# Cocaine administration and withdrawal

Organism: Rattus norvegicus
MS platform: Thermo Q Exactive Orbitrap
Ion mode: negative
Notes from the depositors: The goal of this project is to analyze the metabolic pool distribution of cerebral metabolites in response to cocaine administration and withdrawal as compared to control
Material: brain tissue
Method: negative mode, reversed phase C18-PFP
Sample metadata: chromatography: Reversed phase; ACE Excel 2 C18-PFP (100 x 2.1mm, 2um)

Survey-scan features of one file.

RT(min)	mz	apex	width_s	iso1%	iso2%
5.70	787.4	9.0e3	4	-	-
5.70	280.4	6.0e3	4	-	-
5.70	683.0	6.0e3	7	-	-
5.70	400.3	5.9e3	3	-	-
5.71	932.8	1.8e4	3	76	-
5.71	336.4	1.7e4	5	-	-
5.71	797.1	1.6e4	3	-	-
5.71	251.2	1.3e4	4	-	-
5.71	822.2	1.1e4	4	-	-
5.71	677.4	9.0e3	4	-	-
5.71	373.1	7.9e3	4	-	-
5.71	691.5	7.2e3	3	-	-
5.71	776.8	6.5e3	8	-	-
5.71	487.5	5.8e3	4	-	-
5.71	393.1	1.6e4	3	-	-
5.71	961.3	1.0e4	3	-	-
5.71	986.3	9.3e3	8	-	-
5.71	543.0	9.0e3	4	-	-
5.71	977.0	6.6e3	6	-	-
5.71	639.1	5.8e3	4	-	-
5.71	679.2	5.5e3	3	-	-
5.72	335.4	1.2e4	4	-	-
5.72	575.9	1.1e4	2	-	-
5.72	740.7	9.1e3	8	-	-
5.72	607.8	8.5e3	6	-	-
5.72	328.3	7.4e3	4	-	-
5.72	437.4	7.3e3	4	-	-
5.72	854.4	6.8e3	5	-	-
5.72	597.4	6.0e3	6	-	-
5.72	381.2	6.0e3	3	-	-
5.73	979.4	2.5e4	3	-	-
5.73	543.9	2.4e4	2	-	-
5.73	536.3	2.1e4	3	-	-
5.73	546.2	1.4e4	1	-	-
5.73	538.5	1.4e4	3	52	-
5.73	500.3	1.1e4	2	-	-
5.73	680.6	7.8e3	5	-	-
5.73	181.1	7.6e3	3	-	-
5.73	655.6	7.0e3	2	-	-
5.73	754.6	6.6e3	4	-	-
5.73	399.4	5.7e3	7	-	-
5.74	627.4	1.6e4	9	53	-
5.74	813.9	1.0e4	4	48	-
5.74	798.5	9.1e3	3	-	-
5.74	980.7	2.0e4	6	-	-
5.74	710.7	1.4e4	5	-	-
5.74	585.2	1.2e4	3	-	-
5.74	975.7	9.9e3	3	-	-
5.74	921.3	8.9e3	3	-	-
5.74	990.8	6.4e3	2	-	-
5.75	860.5	3.1e4	6	-	-
5.75	496.4	2.9e4	2	45	-
5.75	878.3	2.7e4	3	-	-
5.75	850.4	2.5e4	11	-	-
5.75	493.4	1.5e4	3	-	-
5.75	820.3	1.1e4	7	-	-
5.75	795.6	9.1e3	5	-	-
5.75	797.5	7.8e3	3	-	-
5.75	341.4	6.6e3	7	-	-
5.75	713.3	5.5e3	6	-	-
5.76	859.6	3.2e4	8	-	-
5.76	964.4	1.9e4	2	-	-
5.76	946.4	1.6e4	3	-	-
5.76	879.0	1.2e4	4	-	-
5.76	791.6	1.1e4	5	-	-
5.76	550.2	8.6e3	4	-	-
5.76	295.2	7.9e3	2	-	-
5.76	988.4	7.4e3	3	-	-
5.76	678.4	6.7e3	4	-	-
5.76	622.7	6.7e3	7	-	-
5.76	893.8	6.2e3	6	-	-
5.76	602.0	2.0e4	2	29	-
5.76	308.4	1.8e4	4	-	-
5.76	686.7	1.6e4	3	-	-
5.76	501.3	1.6e4	4	-	-
5.76	719.6	1.4e4	15	-	-
5.76	323.4	1.3e4	3	-	-
5.76	685.6	1.2e4	14	-	-
5.76	994.9	1.1e4	6	-	-
5.76	652.8	1.0e4	3	-	-
5.76	796.1	1.0e4	5	-	-
5.76	999.0	8.2e3	9	-	-
5.76	373.5	8.0e3	5	-	-
5.76	707.6	7.9e3	5	-	-
5.76	870.5	7.9e3	6	-	-
5.76	383.5	7.3e3	2	-	-
5.76	399.0	6.0e3	7	-	-
5.77	564.6	2.4e4	6	-	-
5.77	663.7	2.0e4	3	50	-
5.77	954.4	1.9e4	4	-	-
5.77	421.5	1.5e4	6	-	-
5.77	968.0	1.4e4	5	-	-
5.77	239.3	1.3e4	2	-	-
5.77	732.6	1.3e4	9	48	-
5.77	918.7	1.1e4	2	-	-
5.77	666.8	1.0e4	11	-	-
5.77	845.3	9.8e3	2	-	-
5.77	671.2	9.5e3	3	-	-
5.77	701.7	9.4e3	3	-	-
5.77	527.4	9.3e3	6	-	-
